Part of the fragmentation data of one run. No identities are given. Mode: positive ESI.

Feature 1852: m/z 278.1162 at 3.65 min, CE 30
235.168 : 100
149.023 : 61
223.076 : 42
70.066 : 38
130.049 : 31
248.976 : 24
261.185 : 23
236.171 : 22
152.153 : 19

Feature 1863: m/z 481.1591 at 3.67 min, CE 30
156.065 : 100
184.061 : 43
170.027 : 31
179.049 : 29
291.067 : 25
142.032 : 24
285.108 : 24
334.104 : 23
245.058 : 17
120.066 : 16
162.022 : 13
287.072 : 12
231.078 : 11
76.022 : 9

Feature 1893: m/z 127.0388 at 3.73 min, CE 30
127.039 : 100
82.066 : 20
109.029 : 16
83.086 : 13
100.076 : 11
99.044 : 8
85.052 : 8
84.081 : 8
81.071 : 8

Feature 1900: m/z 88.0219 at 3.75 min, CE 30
70.066 : 100
72.999 : 8
69.071 : 6
56.051 : 4
68.050 : 2
58.066 : 2

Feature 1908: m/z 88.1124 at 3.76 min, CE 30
70.066 : 100
72.999 : 8
72.045 : 4
56.051 : 3
69.071 : 3
68.050 : 2
71.069 : 2

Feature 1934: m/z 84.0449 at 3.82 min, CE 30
84.045 : 100
56.050 : 19
55.055 : 1

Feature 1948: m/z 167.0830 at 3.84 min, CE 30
120.081 : 100
121.084 : 13
131.049 : 4
149.059 : 2
103.055 : 2
107.050 : 1

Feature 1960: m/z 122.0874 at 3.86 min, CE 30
104.058 : 100
94.073 : 27
92.058 : 8
103.055 : 7
93.071 : 7
105.061 : 6
80.050 : 5
119.069 : 3
95.050 : 2

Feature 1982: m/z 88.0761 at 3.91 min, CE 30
88.076 : 100
70.066 : 26
72.999 : 2
69.071 : 1
56.051 : 1
68.050 : 1

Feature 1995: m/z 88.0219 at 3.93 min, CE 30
70.066 : 100
69.071 : 10
72.999 : 8
56.050 : 4
68.050 : 3

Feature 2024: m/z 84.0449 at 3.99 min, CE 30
84.045 : 100
56.050 : 20
55.055 : 2

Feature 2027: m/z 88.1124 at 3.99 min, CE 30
70.066 : 100
72.999 : 8
56.051 : 3
69.071 : 3
72.045 : 3
68.050 : 2

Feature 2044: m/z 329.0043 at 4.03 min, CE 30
98.984 : 100
174.993 : 8
176.990 : 3
116.071 : 3
116.994 : 2
120.081 : 2
72.082 : 2
316.121 : 2
270.078 : 2
252.950 : 1
66.080 : 1

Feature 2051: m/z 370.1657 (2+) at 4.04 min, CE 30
263.146 : 100
564.247 : 98
176.091 : 80
86.061 : 62
74.061 : 45
221.126 : 27
565.250 : 25
158.081 : 25
98.061 : 24
246.120 : 24
313.193 : 23
522.218 : 22
70.066 : 21
71.541 : 17

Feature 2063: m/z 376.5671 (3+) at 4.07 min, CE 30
129.102 : 100
716.402 : 51
86.097 : 49
358.710 : 39
84.081 : 36
143.119 : 31
359.206 : 16
619.347 : 14
886.502 : 9
717.415 : 8
171.113 : 8
532.323 : 7
515.293 : 7
97.734 : 6

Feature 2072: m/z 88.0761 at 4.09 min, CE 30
88.076 : 100
70.066 : 27
72.999 : 2
69.071 : 2
56.050 : 1
68.050 : 1

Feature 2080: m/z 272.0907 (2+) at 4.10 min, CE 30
123.044 : 100
165.054 : 86
147.045 : 63
232.074 : 61
179.049 : 60
208.097 : 58
119.049 : 53
233.059 : 48
84.045 : 39
162.092 : 37
189.033 : 25
130.050 : 16
308.090 : 16
76.022 : 15

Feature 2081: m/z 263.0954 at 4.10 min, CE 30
263.097 : 100
69.801 : 3

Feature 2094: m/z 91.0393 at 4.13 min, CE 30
72.082 : 100
70.066 : 5
59.031 : 5
72.938 : 3
65.039 : 2

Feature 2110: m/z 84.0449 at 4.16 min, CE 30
84.045 : 100
56.051 : 19
55.055 : 2
71.952 : 1

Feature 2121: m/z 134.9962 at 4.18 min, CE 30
84.960 : 100
107.049 : 73
91.055 : 51
95.050 : 33

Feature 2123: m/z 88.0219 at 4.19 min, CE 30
70.066 : 100
72.999 : 7
69.071 : 7
56.051 : 4
68.050 : 3

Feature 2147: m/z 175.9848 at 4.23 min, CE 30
88.022 : 100
130.032 : 92
114.957 : 12
117.980 : 9
115.964 : 6
131.036 : 5
116.973 : 5
132.966 : 3
89.025 : 3
161.971 : 2
161.009 : 2
84.960 : 2
95.017 : 2
90.018 : 2

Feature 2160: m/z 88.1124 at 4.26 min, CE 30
70.066 : 100
72.999 : 8
56.051 : 3
72.045 : 3
68.050 : 2
69.071 : 2

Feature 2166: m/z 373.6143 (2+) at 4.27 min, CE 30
136.062 : 100
160.043 : 55
206.076 : 25
116.053 : 14
233.059 : 12
162.022 : 10
130.049 : 9
179.049 : 9
199.181 : 8
76.022 : 7
84.081 : 6
86.097 : 6
260.199 : 5
206.579 : 4

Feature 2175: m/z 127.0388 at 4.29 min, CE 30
127.039 : 100
82.066 : 14
109.029 : 11
81.071 : 9
85.052 : 8
71.050 : 6
83.086 : 6
97.064 : 6
55.019 : 5
84.081 : 5
54.030 : 5

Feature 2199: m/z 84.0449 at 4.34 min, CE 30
84.045 : 100
56.050 : 19
55.055 : 1
71.952 : 1
53.003 : 1

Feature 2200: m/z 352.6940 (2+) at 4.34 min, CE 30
86.097 : 100
134.045 : 83
357.212 : 73
442.307 : 70
74.061 : 65
272.177 : 29
235.094 : 28
84.081 : 27
159.076 : 24
543.348 : 24
141.066 : 22
470.301 : 22
88.040 : 21
116.034 : 19

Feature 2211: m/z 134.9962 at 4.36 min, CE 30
84.961 : 100
107.050 : 80
91.055 : 48
95.050 : 23
70.891 : 22
83.872 : 12

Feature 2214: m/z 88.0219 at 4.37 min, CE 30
70.066 : 100
72.999 : 8
69.071 : 7
56.050 : 4
68.050 : 2

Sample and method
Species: Homo sapiens
Mass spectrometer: Agilent 6545 QTOF
Extract: 80% methanol
Genotype: control (empty vector)
Strain: MDA-MB-231
Material: breast cancer cells
This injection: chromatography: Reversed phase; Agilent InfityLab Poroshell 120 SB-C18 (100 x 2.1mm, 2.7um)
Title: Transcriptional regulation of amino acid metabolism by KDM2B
